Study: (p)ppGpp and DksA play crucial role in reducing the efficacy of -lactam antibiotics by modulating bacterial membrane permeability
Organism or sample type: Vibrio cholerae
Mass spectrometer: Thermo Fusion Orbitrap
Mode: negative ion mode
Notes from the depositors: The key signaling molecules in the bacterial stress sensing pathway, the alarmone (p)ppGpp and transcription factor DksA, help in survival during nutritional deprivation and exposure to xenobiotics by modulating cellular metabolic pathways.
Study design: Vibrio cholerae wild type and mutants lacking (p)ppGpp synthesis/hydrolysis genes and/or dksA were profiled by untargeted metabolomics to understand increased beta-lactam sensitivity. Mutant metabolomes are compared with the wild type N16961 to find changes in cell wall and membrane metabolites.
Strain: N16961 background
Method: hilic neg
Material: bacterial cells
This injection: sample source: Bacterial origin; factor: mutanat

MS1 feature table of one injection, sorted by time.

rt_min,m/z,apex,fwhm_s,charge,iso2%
20.60,274.835,8.9e3,96,-,-
20.60,446.763,6.0e3,119,-,-
20.60,238.911,5.0e3,55,-,-
20.60,592.631,5.0e3,14,-,-
20.63,262.846,1.1e4,76,-,-
20.63,498.735,6.6e3,113,-,-
20.66,232.837,1.5e4,112,-,-
20.66,230.845,1.3e4,96,-,-
20.66,212.957,1.0e4,71,-,-
20.69,346.789,2.0e4,126,-,-
20.69,304.778,1.6e4,87,-,-
20.69,400.758,1.2e4,99,-,-
20.69,169.877,8.7e3,7,-,-
20.69,460.714,7.5e3,69,-,-
20.69,542.660,6.8e3,62,-,-
20.69,92.933,6.7e3,82,-,-
20.69,214.871,6.4e3,90,-,-
20.69,564.707,5.7e3,80,-,-
20.72,272.838,1.8e4,103,-,-
20.72,426.794,9.6e3,87,-,-
20.72,288.804,8.1e3,85,-,-
20.72,118.918,7.0e3,129,-,-
20.72,458.800,6.3e3,108,-,-
20.72,438.750,5.4e3,37,-,-
20.75,246.814,3.9e4,117,-,-
20.75,422.719,9.2e3,101,-,-
20.75,518.698,8.3e3,87,-,-
20.75,584.658,5.7e3,9,-,-
20.75,520.696,5.5e3,53,-,-
20.78,348.768,1.2e4,73,-,-
20.78,502.724,7.1e3,101,-,-
20.78,466.729,6.5e3,83,-,-
20.78,382.700,6.4e3,106,-,-
20.78,116.978,6.0e3,55,-,-
20.78,576.658,5.4e3,48,-,-
20.81,90.936,2.0e4,110,-,-
20.81,516.701,6.8e3,73,-,-
20.81,616.593,4.9e3,27,-,-
20.83,302.781,1.7e4,83,-,-
20.83,442.768,1.5e4,122,-,-
20.83,161.945,1.4e4,122,-,-
20.83,404.747,1.0e4,67,-,-
20.83,286.807,9.8e3,110,-,-
20.83,169.877,9.7e3,7,-,-
20.83,476.688,6.6e3,57,-,-
20.83,500.728,5.1e3,69,-,-
20.83,291.028,5.0e3,96,-,-
20.86,98.967,5.6e4,167,-,-
20.86,134.926,3.9e4,80,-,-
20.86,460.656,6.5e3,96,-,-
20.86,520.678,5.7e3,90,-,-
20.86,154.037,5.2e3,27,-,-
20.86,159.992,5.0e3,43,-,-
20.89,330.815,1.2e4,128,-,-
20.89,250.809,8.7e3,71,-,-
20.89,348.786,7.8e3,115,-,-
20.89,402.749,7.5e3,57,-,-
20.89,450.646,5.0e3,16,-,-
20.92,344.791,2.4e4,121,-,-
20.92,230.840,1.8e4,115,-,-
20.92,312.792,1.0e4,83,-,-
20.92,420.779,5.8e3,140,-,-
20.95,169.877,8.9e3,9,-,-
20.95,386.724,7.2e3,87,-,-
20.95,592.631,5.6e3,37,-,-
20.98,159.965,2.0e4,112,-,-
20.98,420.721,1.7e4,89,-,-
20.98,108.021,6.2e3,21,-,-
21.01,94.925,3.2e4,50,-,-
21.04,346.771,1.2e4,94,-,-
21.04,436.753,7.4e3,122,-,-
21.07,134.926,3.8e4,21,-,-
21.07,248.811,2.7e4,119,-,-
21.07,306.770,1.5e4,106,-,-
21.07,376.713,8.4e3,44,-,-
21.07,558.634,6.3e3,78,-,-
21.07,452.644,6.0e3,51,-,-
21.07,578.655,5.5e3,41,-,-
21.07,344.931,5.0e3,73,-,-
21.10,304.773,1.5e4,106,-,-
21.10,496.651,9.2e3,106,-,-
21.10,308.768,7.1e3,80,-,-
21.10,326.111,6.1e3,50,-,-
21.10,85.999,5.1e3,14,-,-
21.13,534.646,5.8e3,69,-,-
21.13,306.775,5.6e3,92,-,-
21.16,178.843,6.8e3,28,-,-
21.16,394.737,6.7e3,113,-,-
21.16,492.657,6.2e3,89,-,-
21.16,418.781,5.7e3,85,-,-
21.16,102.064,5.2e3,39,-,-
21.16,444.682,5.0e3,46,-,-
21.19,320.747,2.7e4,112,-,-
21.19,240.798,2.4e4,122,-,-
21.19,394.679,1.2e4,106,-,-
21.19,169.877,8.7e3,18,-,-
21.19,362.737,6.5e3,74,-,-
21.19,496.633,6.0e3,105,-,-
21.22,360.739,5.2e3,57,-,-
21.22,510.602,4.9e3,11,-,-
21.22,458.659,4.8e3,67,-,-
21.25,322.744,3.2e4,101,-,-
21.25,398.674,1.3e4,101,-,-
21.25,378.711,8.7e3,60,-,-
21.25,436.669,7.4e3,35,-,-
21.25,322.802,7.4e3,156,-,-
21.25,458.716,6.4e3,96,-,-
21.25,474.690,6.0e3,83,-,-
21.25,340.773,5.6e3,144,-,-
21.28,336.778,1.0e4,108,-,-
21.28,450.646,4.8e3,46,-,-
21.31,434.755,6.6e3,94,-,-
21.31,498.631,6.3e3,46,-,-
21.31,476.682,5.7e3,21,-,-
21.34,406.745,4.7e3,76,-,-
21.37,418.724,1.3e4,83,-,-
21.37,478.680,8.2e3,92,-,-
21.37,108.021,7.5e3,21,-,-
21.37,544.599,6.0e3,16,-,-
21.40,576.657,5.5e3,28,-,-
21.43,134.926,2.9e4,67,-,-
21.43,396.677,2.0e4,87,-,-
21.43,410.711,7.7e3,131,-,-
21.43,119.025,5.1e3,41,-,-
21.43,592.548,5.0e3,60,-,-
21.43,352.213,4.8e3,30,-,-
21.46,324.741,1.6e4,87,-,-
21.46,100.964,5.7e3,105,-,-
21.49,658.466,5.5e3,20,-,-
21.49,154.947,5.2e3,71,-,-
21.51,144.111,5.9e4,129,-,-
21.51,202.960,5.5e3,51,-,-
21.54,378.705,6.8e3,98,-,-
21.54,207.139,6.7e3,71,-,-
21.54,458.630,6.2e3,73,-,-
21.54,466.591,5.6e3,34,-,-
21.57,472.607,1.7e4,83,-,-
21.57,538.526,8.3e3,44,-,-
21.60,127.001,4.6e4,58,-,-
21.60,494.654,1.0e4,98,-,-
21.60,668.478,5.7e3,62,-,-
21.60,209.854,5.2e3,50,-,-
21.66,470.609,1.6e4,101,-,-
21.66,178.843,5.9e3,28,-,-
21.72,480.677,6.8e3,92,-,-
21.72,169.877,6.1e3,21,-,-
21.72,328.901,5.9e3,30,-,-
21.72,586.529,5.1e3,18,-,-
21.75,456.632,1.1e4,57,-,-
21.75,454.635,1.1e4,76,-,-
21.75,123.056,5.5e3,67,-,-
21.75,532.563,4.8e3,46,-,-
21.78,280.888,8.1e3,78,-,-
21.78,552.613,8.0e3,94,-,-
21.78,572.581,5.0e3,32,-,-
21.81,354.820,9.1e3,23,-,-
21.81,101.981,6.7e3,85,-,-
21.81,622.469,6.3e3,82,-,-
21.81,227.983,5.0e3,12,-,-
21.81,556.608,5.0e3,23,-,-
21.84,380.703,9.4e3,98,-,-
21.84,398.731,5.6e3,71,-,-
21.87,256.843,9.2e3,55,-,-
21.87,554.610,7.0e3,78,-,-
21.87,664.455,7.0e3,69,-,-
21.87,298.157,5.0e3,90,-,-
21.90,400.672,5.4e3,69,-,-
21.90,200.174,4.9e3,43,-,-
21.93,128.959,4.1e4,30,-,-
21.93,392.659,8.9e3,89,-,-
21.93,219.176,5.2e3,112,-,-
22.02,604.498,1.1e4,64,-,-
22.02,88.004,5.7e3,117,-,-
22.08,470.667,5.9e3,76,-,-
22.11,450.617,6.1e3,58,-,-
22.11,169.877,5.2e3,20,-,-
22.11,144.954,4.8e3,78,-,-
22.14,195.811,4.9e4,67,-,-
22.14,538.525,1.0e4,25,-,-
22.14,444.625,6.2e3,60,-,-
22.14,142.051,5.8e3,35,-,-
22.16,128.959,5.4e4,20,-,-
22.16,199.805,3.1e4,64,-,-
22.16,628.525,4.8e3,21,-,-
22.16,352.213,4.7e3,25,-,-
22.19,464.594,1.2e4,80,-,-
22.19,376.684,6.2e3,30,-,-
22.22,658.466,7.5e3,50,-,-
22.22,164.021,5.0e3,18,-,-
22.25,532.563,5.2e3,27,-,-
22.31,169.877,6.0e3,14,-,-
22.31,452.638,5.4e3,37,-,-
22.34,298.156,4.8e3,20,-,-
22.37,201.802,7.5e3,60,-,-
22.37,330.776,6.7e3,46,-,-
22.43,151.061,5.6e3,11,-,-
22.49,594.487,5.2e3,51,-,-
22.52,698.399,5.5e3,83,-,-
22.52,432.766,5.3e3,16,-,-
22.58,468.248,4.7e3,87,-,-
22.64,326.111,5.3e3,14,-,-
22.67,538.523,8.2e3,23,-,-
22.67,610.460,5.0e3,21,-,-
22.70,123.056,5.0e3,39,-,-
22.73,96.970,5.3e4,18,-,-
22.82,470.667,5.1e3,12,-,-
